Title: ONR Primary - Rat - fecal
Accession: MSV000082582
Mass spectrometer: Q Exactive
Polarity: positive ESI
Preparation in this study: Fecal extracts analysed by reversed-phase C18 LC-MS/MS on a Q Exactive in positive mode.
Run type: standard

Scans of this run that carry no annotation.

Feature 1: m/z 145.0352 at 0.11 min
(84.9599;75)
(97.0079;7)
(102.9703;11)
(121.9668;9)
(122.0194;100)

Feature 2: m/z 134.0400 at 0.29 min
(74.9279;29)
(74.9379;50)
(75.9357;73)
(84.9599;100)
(97.0078;34)
(111.0234;65)
(115.9642;39)
(116.9622;38)
(120.0238;91)
(134.0393;38)

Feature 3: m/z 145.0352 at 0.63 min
(84.9599;54)
(85.9633;4)
(97.0078;6)
(102.9702;8)
(121.9665;10)
(122.0194;100)

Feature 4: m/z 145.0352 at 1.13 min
(84.9599;67)
(85.9633;5)
(97.0078;6)
(102.9704;10)
(121.9663;10)
(122.0193;100)

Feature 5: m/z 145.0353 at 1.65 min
(84.9599;68)
(97.0075;9)
(102.9706;11)
(121.9663;9)
(122.0194;100)

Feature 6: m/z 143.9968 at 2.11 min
(84.9599;100)
(97.0078;7)
(102.9703;16)
(120.0237;25)
(120.9808;5)
(122.0193;16)

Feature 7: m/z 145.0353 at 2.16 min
(84.9599;46)
(97.0077;7)
(102.9705;7)
(121.9664;14)
(122.0194;100)

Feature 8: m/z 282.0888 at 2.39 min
(108.0445;35)
(109.0478;7)
(124.0871;66)
(125.0908;12)
(158.0070;47)
(205.0472;11)
(206.0392;100)
(207.0426;11)
(213.1139;7)
(282.0900;20)

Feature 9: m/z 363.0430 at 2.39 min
(83.0267;6)
(117.9427;7)
(166.8715;6)
(177.1134;7)
(208.0398;33)
(226.0513;9)
(323.0550;10)
(335.0486;36)
(353.0598;100)
(363.0438;53)

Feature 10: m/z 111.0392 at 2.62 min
(70.9421;45)
(70.9583;8)
(83.0864;5)
(87.0042;100)
(88.0042;9)
(88.9525;20)
(93.0695;5)

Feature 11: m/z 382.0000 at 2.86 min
(322.9720;5)
(340.9783;18)
(358.9898;100)
(377.0000;19)

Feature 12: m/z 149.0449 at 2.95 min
(63.0322;18)
(68.9273;16)
(89.9401;31)
(101.0768;16)
(107.9507;38)
(125.9611;100)
(130.9664;87)
(142.0659;20)
(149.0456;38)

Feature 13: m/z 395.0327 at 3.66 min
(91.9111;5)
(355.0456;34)
(367.0393;90)
(370.0260;4)
(385.0490;100)

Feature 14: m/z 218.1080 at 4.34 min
(82.9453;2)
(202.0782;3)
(203.0856;27)
(204.0891;2)
(218.1093;100)

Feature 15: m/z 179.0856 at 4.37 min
(56.9653;100)
(72.9375;6)
(97.9915;47)
(113.9641;7)
(116.0020;26)
(119.0496;7)
(134.0124;10)
(179.0855;63)

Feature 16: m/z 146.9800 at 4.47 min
(64.9278;19)
(105.9540;8)
(123.9646;100)
(124.0151;64)
(142.0262;4)

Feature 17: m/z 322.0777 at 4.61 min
(281.0514;10)
(283.0307;13)
(299.0617;100)
(300.0640;11)

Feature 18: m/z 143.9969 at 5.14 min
(56.9653;9)
(62.9295;12)
(70.0129;20)
(79.0181;100)
(84.9599;54)
(88.0233;52)
(103.9556;8)
(120.0238;8)
(121.9662;66)
(122.0194;25)

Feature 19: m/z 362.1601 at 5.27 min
(88.9623;5)
(90.9771;40)
(158.9648;9)
(159.8011;5)
(204.1016;7)
(228.0638;7)
(246.1113;7)
(362.1609;100)

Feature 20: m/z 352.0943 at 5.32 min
(80.9482;9)
(82.9131;2)
(121.1488;2)
(268.0943;3)
(334.1049;11)
(352.0896;100)

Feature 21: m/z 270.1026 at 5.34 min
(184.1123;5)
(185.1157;17)
(186.1193;2)
(212.1073;8)
(213.1106;38)
(214.1137;8)
(241.1054;3)
(270.1028;100)

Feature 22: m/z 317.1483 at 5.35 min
(268.0968;12)
(269.1002;24)
(270.1029;100)
(271.1054;18)
(286.1075;4)
(287.1106;8)
(288.1133;39)
(289.1160;7)

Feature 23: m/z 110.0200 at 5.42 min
(77.9990;11)
(87.0042;100)
(88.0045;6)
(96.0095;9)

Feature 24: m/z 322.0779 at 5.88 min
(281.0512;10)
(283.0301;17)
(299.0616;100)
(300.0626;12)

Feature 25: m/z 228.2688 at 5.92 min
(56.9293;7)
(90.9767;14)
(228.2688;100)

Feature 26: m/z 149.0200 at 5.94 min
(69.8946;4)
(75.9175;4)
(80.9481;6)
(105.0338;17)
(121.0285;21)
(124.9679;3)
(149.0236;100)

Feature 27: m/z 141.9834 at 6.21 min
(56.9653;11)
(59.9307;10)
(60.9582;6)
(70.0130;17)
(72.9373;5)
(75.1002;5)
(79.0182;100)
(88.0233;46)
(118.9674;61)

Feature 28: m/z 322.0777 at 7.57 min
(281.0505;11)
(283.0297;11)
(299.0616;100)
(300.0616;12)

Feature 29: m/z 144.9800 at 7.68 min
(62.9295;20)
(103.9557;12)
(121.9663;100)
(144.9822;6)

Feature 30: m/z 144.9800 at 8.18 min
(62.9295;19)
(103.9557;12)
(121.9663;100)
(144.9823;6)

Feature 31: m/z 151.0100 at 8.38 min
(77.9990;12)
(87.0042;100)
(88.0043;97)
(94.1204;10)
(97.0099;51)
(111.0208;11)
(113.9640;58)
(115.9640;19)
(131.9747;18)

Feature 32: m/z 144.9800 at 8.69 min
(62.9295;19)
(103.9556;12)
(121.9663;100)
(144.9823;6)

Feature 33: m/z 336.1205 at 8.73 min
(64.9779;100)
(90.9766;46)
(91.9131;9)
(158.9646;8)
(171.1768;5)
(171.1931;6)
(200.9525;6)
(336.1221;36)

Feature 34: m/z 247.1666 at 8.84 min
(124.0871;100)
(225.0432;62)
(227.0229;11)

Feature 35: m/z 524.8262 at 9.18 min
(136.1713;7)
(138.0296;7)
(184.8889;100)
(185.8892;10)
(187.0704;6)
(199.0758;7)
(252.8765;63)
(320.8641;27)
(342.1669;7)

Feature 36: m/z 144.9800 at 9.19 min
(62.9295;18)
(103.9557;12)
(121.9663;100)
(144.9824;6)

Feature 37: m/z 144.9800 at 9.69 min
(62.9295;18)
(103.9557;11)
(121.9663;100)
(144.9825;6)

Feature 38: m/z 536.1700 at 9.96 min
(73.0472;14)
(91.0575;20)
(149.0450;21)
(167.0557;43)
(195.9705;8)
(239.0953;8)
(281.0510;12)
(299.0616;100)
(300.0627;11)
(344.9776;13)

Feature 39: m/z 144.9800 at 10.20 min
(62.9295;18)
(103.9556;12)
(121.9663;100)
(144.9823;6)

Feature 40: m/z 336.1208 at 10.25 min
(64.9780;15)
(77.9270;7)
(81.0429;6)
(84.9704;7)
(90.9768;100)
(158.9648;41)
(166.1803;8)
(226.9518;8)
(271.3217;8)
(336.1216;55)

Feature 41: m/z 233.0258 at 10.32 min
(64.0658;5)
(87.9772;60)
(104.0084;100)
(105.0040;9)
(108.1020;6)
(147.0145;26)
(174.1283;9)
(230.7547;6)

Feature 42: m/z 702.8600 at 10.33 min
(90.9768;64)
(121.9255;5)
(135.0494;6)
(152.9152;4)
(158.9642;70)
(217.1776;6)
(226.9519;100)
(236.9816;5)
(243.0200;5)
(362.9279;10)

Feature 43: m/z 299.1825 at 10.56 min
(58.9122;5)
(91.9127;30)
(162.9987;10)
(255.1329;11)
(299.1825;100)

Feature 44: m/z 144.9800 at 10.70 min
(62.9295;18)
(103.9556;11)
(121.9662;100)
(144.9822;6)

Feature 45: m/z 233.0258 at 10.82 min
(53.9443;5)
(87.9770;46)
(100.9077;6)
(104.0083;100)
(105.0039;7)
(143.1576;6)
(147.0145;21)
(207.8360;5)

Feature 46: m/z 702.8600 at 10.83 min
(77.8840;5)
(90.9767;62)
(158.9641;81)
(226.9518;100)
(353.1164;5)
(362.9250;7)
(512.1251;6)
(580.9086;5)
(585.6889;6)

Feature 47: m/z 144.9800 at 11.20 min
(62.9295;19)
(103.9556;11)
(121.9663;100)
(144.9823;6)

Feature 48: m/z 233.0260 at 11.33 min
(87.9772;49)
(104.0085;100)
(105.0031;10)
(147.0142;14)
(195.8578;6)

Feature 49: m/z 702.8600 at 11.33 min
(80.8805;4)
(90.9766;54)
(146.9920;5)
(158.9648;61)
(175.2199;5)
(226.9516;100)
(289.1445;5)
(362.9247;7)
(475.2915;5)

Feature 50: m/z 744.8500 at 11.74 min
(64.9778;61)
(158.9645;4)
(200.9523;100)
(336.9271;19)

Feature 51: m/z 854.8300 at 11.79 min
(64.9779;39)
(90.9771;19)
(91.9132;7)
(158.9646;9)
(174.9528;100)
(200.9523;62)
(226.9512;8)
(242.9419;17)
(310.9292;36)
(378.9178;23)

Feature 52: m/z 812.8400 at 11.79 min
(64.9779;49)
(90.9768;10)
(158.9643;9)
(200.9525;100)
(226.9521;7)
(336.9274;27)
(404.9152;6)

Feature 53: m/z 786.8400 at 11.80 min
(64.9778;38)
(91.9101;8)
(91.9149;10)
(158.9641;26)
(174.9531;100)
(200.9521;50)
(226.9520;12)
(242.9406;11)
(310.9270;45)
(378.9155;26)

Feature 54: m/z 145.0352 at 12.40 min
(62.9295;7)
(84.9599;26)
(97.0078;7)
(102.9703;5)
(121.9663;39)
(122.0193;100)
